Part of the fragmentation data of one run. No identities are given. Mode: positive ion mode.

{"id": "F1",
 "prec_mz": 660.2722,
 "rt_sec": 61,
 "peaks": [[246.1334, 100], [264.1432, 16], [218.1416, 12], [200.1288, 11], [228.1257, 9], [247.1358, 9], [378.1811, 7], [97.0290, 7], [152.0560, 5], [199.0627, 5], [115.0396, 5], [85.0290, 4], [332.1698, 4], [642.2883, 4]]}

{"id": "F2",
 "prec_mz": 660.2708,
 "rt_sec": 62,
 "peaks": [[246.1335, 100], [200.1309, 26], [378.1767, 21], [247.1384, 16], [97.0285, 15], [218.1390, 12], [228.1204, 12], [642.2626, 10], [264.1433, 9], [115.0372, 8], [211.0578, 6], [182.1196, 6], [85.0277, 6], [210.1138, 6]]}

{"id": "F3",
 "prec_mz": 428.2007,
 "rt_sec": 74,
 "peaks": [[329.1877, 100], [159.0742, 89], [187.0719, 75], [143.1199, 73], [278.1486, 70], [227.1057, 62], [199.1059, 62], [141.0647, 61], [110.0722, 56], [127.0856, 53], [230.1123, 51], [228.1101, 50], [155.0821, 42], [112.0881, 42]]}

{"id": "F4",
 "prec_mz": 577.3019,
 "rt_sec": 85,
 "peaks": [[129.1023, 100], [228.1713, 50], [357.1854, 37], [286.1328, 31], [84.0820, 28], [155.0802, 22], [171.0771, 21], [478.2491, 20], [183.0737, 18], [429.2576, 17], [240.1286, 16], [448.1848, 15], [577.2971, 15], [488.2362, 15]]}

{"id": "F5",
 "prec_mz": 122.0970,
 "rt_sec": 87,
 "peaks": [[105.0701, 100], [103.0549, 89], [79.0542, 77], [77.0385, 57], [105.0456, 23], [95.0501, 18], [106.0724, 18], [80.0560, 9], [104.0568, 7], [91.0541, 4], [78.9844, 3], [78.0416, 3], [96.9967, 3], [120.0831, 3]]}

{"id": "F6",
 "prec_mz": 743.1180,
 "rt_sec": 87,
 "peaks": [[622.0319, 100], [105.0715, 60], [122.0983, 36], [106.0717, 11], [209.0961, 10], [636.6505, 10], [623.0399, 10], [670.6617, 8], [233.1302, 7], [351.0333, 7], [569.9523, 7], [272.1715, 7], [422.1306, 7], [431.1279, 7]]}

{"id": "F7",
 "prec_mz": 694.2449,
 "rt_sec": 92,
 "peaks": [[280.1167, 100], [97.0277, 15], [544.1953, 14], [166.0865, 13], [457.4612, 11], [495.6983, 11], [538.4133, 11], [329.1908, 10], [519.9387, 10], [548.0027, 10], [246.1442, 10], [566.6130, 10], [262.1000, 9], [352.0609, 9]]}

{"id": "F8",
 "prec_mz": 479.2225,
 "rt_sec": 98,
 "peaks": [[186.1122, 100], [318.1569, 96], [150.0896, 42], [293.1496, 42], [329.1729, 31], [152.1058, 30], [201.1205, 23], [336.1696, 22], [311.1618, 21], [187.1183, 20], [319.1566, 18], [263.1062, 17], [123.0404, 16], [330.1693, 16]]}

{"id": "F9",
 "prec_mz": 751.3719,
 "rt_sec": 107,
 "peaks": [[751.3777, 100], [469.2752, 22], [380.1606, 18], [301.1806, 18], [559.7398, 17], [360.1067, 15], [451.1919, 14], [155.0784, 14], [545.2137, 14], [608.9063, 13], [627.6073, 12], [129.0549, 12], [628.6614, 12], [355.0294, 12]]}

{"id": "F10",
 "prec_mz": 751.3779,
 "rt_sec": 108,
 "peaks": [[751.3712, 100], [381.1565, 13], [169.0925, 13], [469.2728, 11], [127.0851, 11], [451.1981, 10], [301.2003, 10], [533.5826, 9], [607.0329, 9], [527.2790, 9], [212.1442, 8], [380.1022, 8], [273.1146, 8], [436.1523, 8]]}

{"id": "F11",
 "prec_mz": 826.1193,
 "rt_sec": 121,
 "peaks": [[622.0285, 100], [188.0690, 38], [205.0990, 23], [623.0275, 21], [280.1188, 8], [624.0293, 6], [206.1120, 5], [155.0738, 4], [464.1387, 4], [494.0331, 4], [484.7472, 4], [492.6662, 4], [561.7461, 3], [652.0981, 3]]}

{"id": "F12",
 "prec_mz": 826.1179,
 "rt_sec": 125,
 "peaks": [[622.0299, 100], [188.0708, 30], [205.0975, 11], [623.0347, 11], [189.0749, 5], [540.0013, 4], [146.0615, 4], [624.0262, 2]]}

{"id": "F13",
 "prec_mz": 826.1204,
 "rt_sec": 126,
 "peaks": [[622.0300, 100], [188.0711, 32], [205.0977, 14], [623.0355, 12], [189.0728, 6], [146.0589, 4], [540.0135, 2], [262.1080, 2]]}

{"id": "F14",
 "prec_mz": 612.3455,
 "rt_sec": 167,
 "peaks": [[199.1807, 100], [86.0976, 74], [120.0799, 74], [474.2044, 66], [247.1468, 54], [249.1269, 52], [278.1537, 50], [544.2775, 36], [217.1319, 35], [150.0584, 28], [227.1776, 25], [475.2246, 23], [219.1489, 22], [272.1438, 22]]}

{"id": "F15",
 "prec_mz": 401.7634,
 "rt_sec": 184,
 "peaks": [[251.1504, 100], [229.1559, 67], [364.2344, 56], [376.1989, 39], [166.0604, 19], [223.1544, 19], [110.0722, 14], [234.1233, 14], [261.1357, 14], [365.2349, 12], [86.0951, 11], [252.1529, 11], [211.1442, 9], [279.1449, 8]]}

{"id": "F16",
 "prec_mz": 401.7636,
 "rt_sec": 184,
 "peaks": [[251.1501, 100], [229.1549, 83], [364.2360, 79], [234.1247, 42], [166.0623, 38], [376.1983, 38], [110.0720, 32], [223.1526, 27], [86.0969, 26], [230.1595, 19], [252.1509, 18], [365.2380, 18], [261.1326, 17], [279.1469, 17]]}

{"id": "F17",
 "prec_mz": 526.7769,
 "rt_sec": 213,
 "peaks": [[120.0806, 100], [227.1042, 58], [219.1475, 31], [166.0860, 30], [217.1337, 26], [245.1279, 25], [471.2325, 16], [288.1705, 14], [199.1052, 14], [167.0923, 13], [326.1788, 12], [247.1491, 12], [169.0966, 11], [220.1508, 10]]}

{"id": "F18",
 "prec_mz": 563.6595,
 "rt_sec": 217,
 "peaks": [[229.1560, 100], [86.0978, 33], [110.0714, 21], [215.1373, 17], [187.1410, 17], [251.1467, 16], [189.0872, 14], [310.2177, 13], [230.1611, 12], [197.1285, 11], [384.9901, 10], [216.1434, 9], [268.1772, 9], [183.1544, 8]]}

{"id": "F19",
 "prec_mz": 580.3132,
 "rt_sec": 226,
 "peaks": [[231.1718, 100], [197.1302, 60], [338.1393, 59], [429.7058, 58], [170.1378, 57], [169.1279, 52], [493.7546, 47], [213.0890, 47], [86.0982, 45], [359.1819, 45], [504.3403, 40], [559.7643, 39], [118.0930, 38], [370.1923, 38]]}

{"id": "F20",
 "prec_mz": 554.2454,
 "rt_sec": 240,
 "peaks": [[554.2468, 100], [536.2374, 11], [518.2180, 6], [86.0990, 3], [537.2271, 2], [538.2335, 2], [502.2521, 2], [467.1042, 1], [307.1054, 1], [472.2139, 1], [200.1316, 1], [505.7278, 1], [146.0692, 1], [498.9745, 1]]}

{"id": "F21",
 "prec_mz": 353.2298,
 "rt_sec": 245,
 "peaks": [[353.2281, 100], [253.0856, 11], [164.9448, 10], [236.0067, 7], [121.0998, 7], [162.1430, 6], [196.0733, 6], [178.8929, 6], [119.0878, 6], [91.0526, 6], [247.0878, 6], [152.9963, 5], [95.0866, 5], [80.9469, 5]]}

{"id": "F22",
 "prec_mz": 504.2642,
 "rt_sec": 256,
 "peaks": [[504.2590, 100], [80.9484, 20], [228.9353, 11], [334.9131, 11], [322.8857, 11], [250.9891, 10], [118.9238, 10], [394.4413, 9], [324.7773, 9], [164.0698, 9], [235.0978, 9], [299.0795, 9], [465.0744, 8], [494.9789, 8]]}

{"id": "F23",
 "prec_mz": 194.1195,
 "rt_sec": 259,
 "peaks": [[135.0444, 100], [107.0501, 40], [136.0465, 22], [84.9597, 7], [153.0044, 7], [105.0728, 6], [156.9630, 5], [85.9475, 5], [133.0631, 4], [118.9525, 4], [178.0764, 4]]}

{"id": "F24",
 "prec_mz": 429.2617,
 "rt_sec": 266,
 "peaks": [[429.2580, 100], [351.0544, 11], [394.0125, 10], [372.0651, 10], [229.1941, 9], [397.9900, 9], [424.9154, 8], [179.1235, 8], [389.0239, 8], [230.8204, 8], [131.0484, 8], [145.1003, 8], [158.9649, 8], [164.0198, 7]]}

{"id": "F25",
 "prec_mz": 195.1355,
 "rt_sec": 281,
 "peaks": [[135.0441, 100], [107.0485, 91], [136.0494, 16], [84.9578, 12], [119.0900, 10], [98.9842, 9], [141.1389, 9], [120.0825, 8], [95.0845, 7], [79.0530, 7], [137.0407, 6], [188.9220, 6], [105.0456, 6], [172.9564, 6]]}

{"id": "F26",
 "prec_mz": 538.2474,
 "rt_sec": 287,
 "peaks": [[538.2548, 100], [520.2482, 24], [503.2323, 11], [184.0728, 11], [464.1193, 9], [299.0006, 9], [477.2973, 7], [265.0039, 7], [521.2421, 7], [450.0587, 7], [484.2145, 6], [392.9724, 6], [422.9165, 6], [519.2076, 6]]}

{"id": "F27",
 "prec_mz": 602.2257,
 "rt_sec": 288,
 "peaks": [[544.2696, 100], [545.2693, 35], [546.2722, 23], [255.0521, 13], [301.8411, 13], [540.2388, 13], [398.8464, 12], [168.9964, 11], [334.2036, 10], [415.0097, 10], [366.2647, 9], [565.7935, 9], [116.9174, 9], [281.0200, 9]]}

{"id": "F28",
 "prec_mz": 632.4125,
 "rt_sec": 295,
 "peaks": [[355.2635, 100], [373.2729, 26], [431.2757, 25], [465.2501, 24], [356.2661, 22], [447.2397, 15], [419.2661, 7], [432.2821, 6], [466.2557, 6], [483.2653, 6], [337.2577, 5], [448.2483, 5], [374.2815, 5], [245.1570, 4]]}

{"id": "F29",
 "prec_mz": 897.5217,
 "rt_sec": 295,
 "peaks": [[489.2365, 100], [491.2352, 37], [490.2395, 28], [453.2608, 21], [80.9483, 8], [492.2348, 8], [431.2790, 6], [855.5264, 5], [355.2720, 4], [861.5511, 3], [856.5479, 3], [373.2710, 3], [766.3387, 2], [454.2510, 2]]}

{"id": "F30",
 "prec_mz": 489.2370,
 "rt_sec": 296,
 "peaks": [[465.2489, 100], [431.2765, 70], [447.2391, 53], [453.2591, 47], [429.2318, 44], [80.9475, 31], [82.9431, 26], [433.2391, 19], [454.2662, 19], [432.2836, 18], [448.2396, 16], [430.2337, 15], [466.2601, 14], [483.2661, 13]]}

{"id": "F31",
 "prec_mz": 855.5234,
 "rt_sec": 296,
 "peaks": [[855.5303, 100], [465.2541, 80], [447.2476, 26], [431.2745, 16], [466.2407, 14], [483.2673, 14], [589.2341, 12], [448.2442, 12], [371.0699, 11], [410.2471, 9], [747.8239, 8], [387.2142, 8], [750.3744, 8], [414.2945, 8]]}

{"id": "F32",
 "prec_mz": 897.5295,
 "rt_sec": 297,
 "peaks": [[489.2346, 100], [491.2353, 36], [490.2382, 30], [453.2599, 16], [431.2767, 16], [492.2388, 9], [454.2722, 7], [432.2793, 6], [80.9476, 6], [861.5342, 4], [855.5096, 4], [465.2540, 4], [897.5273, 3], [447.2451, 3]]}

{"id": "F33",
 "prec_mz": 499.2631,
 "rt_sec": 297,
 "peaks": [[453.2577, 100], [454.2599, 23], [455.2641, 12], [355.2664, 5], [427.1843, 4], [116.0689, 4], [445.2294, 4], [227.1781, 4], [220.2573, 3], [306.1335, 3], [405.1620, 3], [440.2228, 3], [307.1632, 3], [375.0920, 3]]}

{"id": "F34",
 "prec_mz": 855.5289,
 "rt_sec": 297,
 "peaks": [[855.5254, 100], [465.2542, 57], [414.3027, 42], [447.2404, 39], [448.2445, 39], [453.2648, 29], [355.2622, 22], [435.2535, 20], [431.2862, 19], [483.2642, 18], [454.2518, 13], [466.2555, 12], [410.2125, 12], [432.3112, 12]]}

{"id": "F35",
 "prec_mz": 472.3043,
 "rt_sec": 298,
 "peaks": [[431.2773, 100], [472.3097, 53], [465.2566, 36], [432.2828, 35], [355.2670, 23], [456.3100, 21], [247.1712, 15], [220.8863, 13], [262.9268, 12], [209.1310, 11], [242.9564, 11], [189.1305, 10], [199.1541, 10], [357.3080, 9]]}

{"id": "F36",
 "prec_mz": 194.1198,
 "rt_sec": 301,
 "peaks": [[135.0431, 100], [107.0503, 72], [136.0472, 21], [194.1200, 17], [108.0529, 11], [135.0943, 10], [136.9314, 9], [151.0117, 6], [165.0436, 6], [172.9541, 5], [94.0671, 5], [123.0797, 5], [152.9635, 5], [144.0708, 5]]}

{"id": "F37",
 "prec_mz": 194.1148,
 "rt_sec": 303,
 "peaks": [[135.0446, 100], [107.0508, 81], [108.0540, 26], [77.0401, 15], [136.0458, 12], [149.0536, 7], [101.9373, 6], [103.0547, 5], [134.0689, 5], [140.9505, 5], [118.9686, 5], [92.8997, 5], [180.9070, 5], [126.9815, 5]]}

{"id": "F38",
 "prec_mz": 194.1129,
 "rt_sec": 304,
 "peaks": [[135.0448, 100], [107.0492, 23], [136.0486, 11], [123.0773, 6], [137.0057, 6], [194.1131, 5], [79.0548, 5], [108.0606, 4], [144.1031, 4], [160.0502, 4], [103.9566, 3]]}

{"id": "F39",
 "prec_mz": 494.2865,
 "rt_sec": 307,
 "peaks": [[494.2828, 100], [139.0767, 11], [121.0875, 11], [333.0108, 10], [266.1003, 10], [430.2724, 9], [359.9067, 9], [118.9935, 8], [253.0117, 8], [469.7321, 8], [460.7368, 8], [90.9774, 7], [222.9727, 7], [348.8908, 7]]}

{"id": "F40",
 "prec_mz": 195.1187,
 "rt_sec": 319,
 "peaks": [[135.0427, 100], [107.0492, 45], [108.0508, 13], [136.0432, 13], [170.9135, 10], [119.0508, 8], [137.0975, 8], [161.9997, 8], [147.0514, 7], [113.0606, 6], [154.0668, 6]]}

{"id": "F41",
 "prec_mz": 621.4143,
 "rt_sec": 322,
 "peaks": [[540.0079, 100], [477.9880, 50], [393.9714, 31], [558.0230, 21], [415.9678, 21], [413.9713, 20], [351.9617, 15], [455.9963, 15], [621.4152, 14], [292.9247, 10], [476.0016, 10], [541.0022, 10], [331.9580, 10], [245.9391, 9]]}

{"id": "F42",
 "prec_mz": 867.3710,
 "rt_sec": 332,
 "peaks": [[453.1657, 100], [454.1718, 25], [455.1674, 19], [456.1703, 6], [438.2112, 2], [226.9543, 2], [135.0010, 2], [437.1961, 2]]}

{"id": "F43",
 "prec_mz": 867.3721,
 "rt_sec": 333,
 "peaks": [[453.1653, 100], [454.1713, 13], [455.1686, 13], [437.1979, 6], [616.7864, 2], [608.4987, 2], [169.1392, 2], [132.9877, 2]]}

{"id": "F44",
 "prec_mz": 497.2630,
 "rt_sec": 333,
 "peaks": [[437.1906, 100], [83.0605, 30], [438.2007, 28], [439.2032, 21], [119.0872, 16], [471.1707, 15], [295.1574, 10], [235.0654, 10], [269.0790, 10], [203.0209, 9], [282.1464, 9], [453.1635, 9], [154.1214, 8], [128.9538, 8]]}

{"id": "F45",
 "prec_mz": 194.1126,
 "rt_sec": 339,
 "peaks": [[135.0434, 100], [107.0496, 71], [163.1222, 9], [136.0499, 8], [132.9688, 6], [151.0412, 6]]}

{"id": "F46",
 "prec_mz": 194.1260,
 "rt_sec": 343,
 "peaks": [[135.0435, 100], [107.0483, 64], [108.0529, 13], [194.1267, 10], [191.0175, 10], [83.0497, 9], [123.9483, 8], [139.0423, 7], [125.9668, 7], [188.9191, 6], [84.9565, 5], [124.9630, 5], [192.0729, 5]]}

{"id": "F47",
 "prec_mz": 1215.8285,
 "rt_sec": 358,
 "peaks": [[823.5388, 100], [824.5409, 47], [829.5558, 30], [437.2626, 16], [825.5463, 13], [830.5597, 7], [431.2559, 6], [826.5405, 3], [827.5237, 2]]}

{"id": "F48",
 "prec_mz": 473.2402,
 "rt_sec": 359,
 "peaks": [[415.2834, 100], [449.2572, 49], [80.9483, 45], [431.2415, 37], [437.2660, 36], [433.2913, 20], [416.2877, 19], [438.2631, 11], [452.2776, 10], [467.2655, 10], [145.0984, 9], [413.2360, 9], [82.9463, 9], [455.2654, 9]]}

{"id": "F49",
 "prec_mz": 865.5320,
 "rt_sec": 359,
 "peaks": [[473.2417, 100], [474.2397, 28], [475.2396, 27], [437.2655, 23], [82.9459, 21], [80.9488, 17], [438.2583, 7], [415.2861, 5], [476.2430, 4], [402.8444, 4], [808.0879, 4], [340.2659, 4], [216.9301, 4], [473.1903, 4]]}

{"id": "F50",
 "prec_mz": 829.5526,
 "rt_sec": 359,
 "peaks": [[437.2635, 100], [438.2676, 30], [437.1942, 23], [829.5511, 20], [184.0741, 15], [438.1953, 13], [439.2686, 5], [826.5267, 4], [415.2783, 4], [456.2820, 4], [748.5640, 3], [735.0975, 3], [432.2722, 3], [657.8941, 3]]}

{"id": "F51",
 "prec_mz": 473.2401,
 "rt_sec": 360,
 "peaks": [[80.9483, 100], [431.2514, 89], [415.2857, 84], [437.2668, 75], [413.2434, 35], [438.2701, 30], [82.9452, 21], [395.2224, 18], [433.3095, 15], [432.2482, 14], [416.2748, 13], [249.0888, 12], [108.0592, 11], [340.9930, 11]]}

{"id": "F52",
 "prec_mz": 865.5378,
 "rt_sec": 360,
 "peaks": [[473.2411, 100], [437.2643, 25], [475.2375, 24], [474.2423, 22], [80.9483, 12], [476.2386, 11], [415.2815, 5], [306.2786, 3], [438.2736, 3], [478.5513, 3], [115.0900, 3], [471.3109, 3], [622.3610, 3], [323.1221, 3]]}

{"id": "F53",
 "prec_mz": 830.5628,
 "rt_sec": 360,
 "peaks": [[437.2639, 100], [438.2667, 37], [184.0744, 28], [437.1960, 19], [438.1943, 8], [439.2703, 6], [711.9449, 5], [439.2081, 5], [415.2947, 4], [185.0766, 4], [635.8004, 4], [680.5624, 3], [272.0833, 3], [328.9131, 3]]}

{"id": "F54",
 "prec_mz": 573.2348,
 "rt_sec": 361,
 "peaks": [[437.2652, 100], [505.2517, 32], [438.2628, 25], [432.2499, 17], [439.2737, 16], [507.2727, 13], [111.0049, 12], [557.0283, 12], [86.0965, 11], [479.1762, 11], [415.2839, 11], [321.1695, 10], [546.1973, 10], [469.2103, 10]]}

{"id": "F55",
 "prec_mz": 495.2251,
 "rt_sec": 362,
 "peaks": [[437.2701, 100], [438.2683, 19], [495.2220, 14], [431.2461, 13], [238.9506, 9], [409.1130, 8], [420.2641, 8], [299.1252, 8], [415.2883, 8], [465.1855, 7], [109.0657, 7], [254.1989, 6], [143.0040, 6], [415.1874, 6]]}

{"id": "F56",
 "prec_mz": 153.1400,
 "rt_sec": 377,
 "peaks": [[153.1387, 100], [125.1083, 11], [98.0836, 11], [121.0775, 9], [134.0056, 8], [123.1141, 7], [77.0028, 6], [91.0563, 6], [123.0935, 6], [120.9078, 4]]}

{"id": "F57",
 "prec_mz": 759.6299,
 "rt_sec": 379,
 "peaks": [[184.0729, 100], [226.9523, 28], [404.9161, 15], [125.0006, 14], [120.9916, 12], [216.9214, 12], [546.8276, 12], [146.9796, 11], [82.9484, 11], [199.1115, 11], [334.9710, 11], [149.1255, 11], [350.3473, 11], [551.5038, 11]]}

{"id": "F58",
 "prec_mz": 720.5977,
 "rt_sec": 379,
 "peaks": [[184.0717, 100], [226.9615, 22], [158.9619, 18], [451.2000, 13], [185.0732, 13], [230.0053, 12], [185.1122, 12], [210.0544, 12], [451.1749, 12], [396.8688, 11], [128.9512, 11], [462.8875, 11], [632.7165, 11], [332.8320, 10]]}

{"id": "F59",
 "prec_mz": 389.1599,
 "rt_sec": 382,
 "peaks": [[247.0452, 100], [305.0657, 63], [229.0371, 57], [211.0246, 48], [323.0746, 32], [287.0571, 31], [184.8840, 27], [288.0617, 25], [91.0531, 21], [249.0456, 20], [184.0792, 18], [214.0272, 16], [165.0724, 13], [153.9911, 13]]}

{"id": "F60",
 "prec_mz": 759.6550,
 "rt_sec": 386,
 "peaks": [[184.0734, 100], [419.1868, 14], [185.0753, 10], [200.9514, 8], [697.4734, 8], [186.0779, 7], [264.2718, 7], [216.9194, 6], [226.9432, 5], [174.1170, 5], [478.3539, 5], [280.9170, 5], [656.9479, 5], [673.1210, 4]]}

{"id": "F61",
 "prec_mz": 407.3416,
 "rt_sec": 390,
 "peaks": [[407.3408, 100], [81.0732, 11], [263.1293, 10], [180.1086, 9], [377.9634, 9], [200.9543, 9], [120.9871, 8], [405.1650, 8], [182.0777, 7], [184.0723, 7], [240.9680, 7], [212.2378, 7], [286.8371, 7], [337.2436, 6]]}

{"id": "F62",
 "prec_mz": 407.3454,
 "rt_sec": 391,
 "peaks": [[407.3436, 100], [183.0841, 14], [335.1836, 10], [95.0841, 10], [320.1778, 9], [94.0280, 8], [158.9633, 8], [77.0397, 8], [365.2301, 8], [405.1688, 8], [84.0435, 7], [132.9552, 7], [184.0733, 7], [340.1926, 7]]}

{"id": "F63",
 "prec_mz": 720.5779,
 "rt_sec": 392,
 "peaks": [[184.0744, 100], [200.9564, 12], [577.5153, 11], [185.0730, 9], [310.9399, 9], [330.0827, 8], [394.8988, 8], [226.9516, 7], [423.4141, 6], [245.1488, 6], [213.7586, 6], [384.1882, 5], [477.2112, 5], [618.5806, 5]]}

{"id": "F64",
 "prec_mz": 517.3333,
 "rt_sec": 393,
 "peaks": [[517.3316, 100], [459.3268, 40], [184.8911, 17], [213.0520, 12], [333.0815, 11], [419.2083, 11], [242.8545, 10], [270.3209, 10], [275.1293, 10], [121.1058, 9], [242.2553, 9], [208.9185, 8], [477.2717, 8], [302.0959, 6]]}

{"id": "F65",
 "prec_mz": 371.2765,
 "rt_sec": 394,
 "peaks": [[371.2772, 100], [184.8890, 18], [355.2593, 15], [215.1787, 13], [290.2830, 13], [129.0568, 11], [99.0425, 10], [133.0964, 9], [266.2355, 9], [254.1925, 9], [251.1043, 9], [140.0806, 8], [301.1428, 8], [175.1479, 6]]}

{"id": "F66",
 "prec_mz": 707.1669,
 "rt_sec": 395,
 "peaks": [[184.0735, 100], [200.9512, 45], [226.9523, 31], [665.0076, 17], [227.9548, 15], [579.3290, 15], [344.7610, 14], [528.4663, 14], [580.1170, 13], [591.2635, 13], [226.8751, 12], [313.1732, 12], [227.0278, 11], [202.9511, 11]]}

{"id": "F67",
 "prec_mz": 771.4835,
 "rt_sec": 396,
 "peaks": [[184.0724, 100], [771.4906, 34], [226.9498, 19], [90.9775, 11], [306.9657, 5], [637.1096, 5], [587.1703, 5], [430.8305, 5], [532.2405, 5], [136.0184, 5], [512.4324, 5], [418.7191, 4], [217.1194, 4], [109.1017, 4]]}

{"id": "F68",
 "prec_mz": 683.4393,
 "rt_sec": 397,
 "peaks": [[683.4319, 100], [184.8876, 16], [200.9494, 15], [538.5176, 13], [111.0814, 11], [216.9225, 11], [389.1526, 11], [511.9924, 11], [547.2331, 11], [264.2616, 10], [299.0621, 10], [418.7709, 10], [223.0608, 9], [301.1700, 9]]}

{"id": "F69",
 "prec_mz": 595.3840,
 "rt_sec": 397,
 "peaks": [[595.3798, 100], [252.8768, 12], [184.8910, 9], [320.8642, 7], [593.4308, 6], [426.7705, 5], [120.9885, 5], [200.9458, 5], [128.9542, 5], [158.9637, 5], [352.7988, 4], [110.1051, 4], [360.7790, 4], [592.6890, 4]]}

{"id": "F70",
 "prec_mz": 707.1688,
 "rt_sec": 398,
 "peaks": [[707.1678, 100], [184.0724, 42], [232.9108, 10], [226.9516, 9], [128.9554, 8], [336.9109, 7], [227.9537, 7], [158.9596, 7], [364.8722, 6], [444.7940, 6], [437.0032, 6], [534.7567, 6], [90.9750, 6], [565.5580, 6]]}

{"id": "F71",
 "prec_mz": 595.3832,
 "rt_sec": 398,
 "peaks": [[595.3875, 100], [200.9517, 19], [253.8767, 16], [184.8874, 14], [158.9650, 14], [252.8659, 13], [320.8745, 13], [296.9942, 11], [256.1971, 10], [312.3346, 10], [87.0414, 10], [162.9114, 9], [482.7510, 9], [190.9284, 9]]}

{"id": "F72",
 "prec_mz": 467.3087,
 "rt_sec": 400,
 "peaks": [[467.3088, 100], [128.9551, 11], [262.8786, 9], [284.8302, 8], [425.2511, 8], [354.8262, 8], [284.8103, 7], [310.9948, 7], [207.1068, 7], [345.2379, 7], [97.1001, 7], [137.0966, 7], [288.0133, 6], [184.8906, 5]]}

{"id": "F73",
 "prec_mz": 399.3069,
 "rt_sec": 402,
 "peaks": [[399.3107, 100], [264.2701, 19], [265.2772, 11], [292.2439, 10], [167.1080, 8], [357.1477, 7], [199.0708, 7], [363.2183, 7], [264.8649, 6], [212.1641, 6], [184.0667, 5]]}

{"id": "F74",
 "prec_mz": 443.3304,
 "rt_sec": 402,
 "peaks": [[201.1598, 100], [369.0139, 93], [315.1927, 87], [196.1693, 73], [302.9985, 73], [100.0392, 71], [238.9932, 71], [292.3003, 62], [170.9624, 61], [441.3060, 61], [244.8441, 57], [184.8811, 45], [284.8408, 45]]}

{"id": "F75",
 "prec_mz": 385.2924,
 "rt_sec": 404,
 "peaks": [[385.2916, 100], [185.0841, 11], [184.8899, 9], [236.2021, 7], [280.2311, 6], [247.1480, 5], [317.1872, 5], [236.2367, 5], [343.1457, 5], [276.0553, 4], [339.0412, 4], [184.0728, 3]]}

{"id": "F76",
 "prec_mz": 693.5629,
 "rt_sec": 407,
 "peaks": [[552.5350, 100], [553.5414, 49], [226.9495, 24], [90.9752, 8], [285.0153, 8], [550.5140, 6], [390.1946, 6], [446.7090, 6], [294.9382, 6], [415.8638, 6], [554.5563, 6], [188.0470, 5], [310.2969, 5], [184.0717, 5]]}

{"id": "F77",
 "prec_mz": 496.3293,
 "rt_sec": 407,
 "peaks": [[226.9510, 100], [496.3308, 87], [158.9659, 74], [90.9754, 48], [347.7867, 16], [243.8474, 13], [493.5115, 13], [361.8125, 10], [479.3287, 10], [493.2279, 10], [267.0685, 9], [364.8129, 9], [224.8774, 8], [212.2354, 8]]}

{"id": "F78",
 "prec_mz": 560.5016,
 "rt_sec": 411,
 "peaks": [[560.5024, 100], [90.9762, 15], [226.9523, 8], [558.3608, 8], [526.8690, 7], [283.2726, 6], [427.1933, 6], [255.2432, 6], [386.9838, 6], [357.2351, 6], [83.0550, 5], [550.4888, 5], [544.5753, 5], [557.4891, 5]]}

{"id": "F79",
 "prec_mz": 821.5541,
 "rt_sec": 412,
 "peaks": [[184.0738, 100], [642.5793, 54], [821.5598, 45], [766.5757, 44], [767.5690, 19], [621.5999, 17], [620.5914, 12], [639.6207, 11], [283.2791, 10], [638.5931, 10], [146.9829, 9], [641.6129, 9], [226.9534, 9], [764.6008, 8]]}

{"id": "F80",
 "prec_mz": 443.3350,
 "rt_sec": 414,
 "peaks": [[443.3339, 100], [128.9535, 13], [283.0634, 11], [225.0726, 8], [373.0471, 8], [261.1272, 7], [205.9722, 7], [238.9465, 7], [441.2934, 6], [401.2927, 6], [184.8852, 6], [377.2449, 5], [371.2028, 5], [401.1497, 5]]}

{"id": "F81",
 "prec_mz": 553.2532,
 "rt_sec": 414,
 "peaks": [[553.2553, 100], [550.6263, 28], [551.6364, 20], [486.2862, 7], [184.8853, 6], [226.9522, 6], [264.2664, 5], [516.2592, 5], [256.2621, 4], [289.0652, 4], [550.5564, 4], [420.1789, 4], [222.1032, 4], [268.2972, 4]]}

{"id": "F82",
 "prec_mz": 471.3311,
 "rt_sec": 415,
 "peaks": [[471.3303, 100], [200.9556, 28], [158.9646, 11], [145.1049, 9], [203.1077, 7], [289.3048, 7], [198.1792, 7], [283.2610, 7], [383.2989, 6], [90.9781, 6], [200.0450, 6], [304.0539, 5], [416.2186, 5], [443.3179, 5]]}

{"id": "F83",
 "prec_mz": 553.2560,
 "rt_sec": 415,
 "peaks": [[553.2590, 100], [550.6263, 10], [551.6302, 7], [419.1830, 5], [90.9767, 4], [226.9500, 4], [128.9561, 2], [369.2718, 2], [218.9209, 2], [243.1360, 2], [352.9629, 2], [485.1169, 2], [83.0618, 2], [85.0994, 1]]}

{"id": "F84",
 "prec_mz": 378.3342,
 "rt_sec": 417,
 "peaks": [[184.8881, 100], [184.0765, 66], [376.3563, 60], [121.0835, 59], [109.0651, 56], [198.9542, 52], [121.0634, 47], [332.2904, 43], [105.0643, 41], [185.8912, 39], [124.9972, 36], [173.0184, 36], [304.0685, 35], [236.1644, 34]]}

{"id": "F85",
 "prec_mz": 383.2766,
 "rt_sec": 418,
 "peaks": [[383.2765, 100], [321.2819, 7], [154.0959, 6], [77.0355, 5], [264.2697, 5], [237.1082, 4], [111.0798, 4], [269.1913, 4], [340.3434, 4], [203.0695, 3], [355.0319, 2]]}

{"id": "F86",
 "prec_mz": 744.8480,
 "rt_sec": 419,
 "peaks": [[200.9532, 100], [336.9314, 59], [184.0753, 36], [606.5550, 12], [616.5895, 12], [605.5620, 12], [513.2203, 11], [404.9184, 10], [537.5268, 10], [559.4878, 9], [158.9658, 8], [226.9502, 8], [491.1985, 8], [684.5106, 8]]}

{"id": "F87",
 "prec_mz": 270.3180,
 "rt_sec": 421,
 "peaks": [[270.3164, 100], [186.2224, 36], [187.2217, 7], [116.1068, 7], [102.1272, 7], [186.1921, 4], [102.0885, 4], [244.1417, 3], [214.1407, 3], [133.0145, 3], [135.0002, 3], [214.0714, 3], [158.1580, 3], [230.1274, 3]]}

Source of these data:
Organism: Prevotella nigrescens
Acquired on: maXis
Extract: methanol
Strain: Prevotella nigrescens F0103
Material: bacterial culture
Time: 72 h anaerobic incubation
Medium: fecal culture medium with bile salts
Method: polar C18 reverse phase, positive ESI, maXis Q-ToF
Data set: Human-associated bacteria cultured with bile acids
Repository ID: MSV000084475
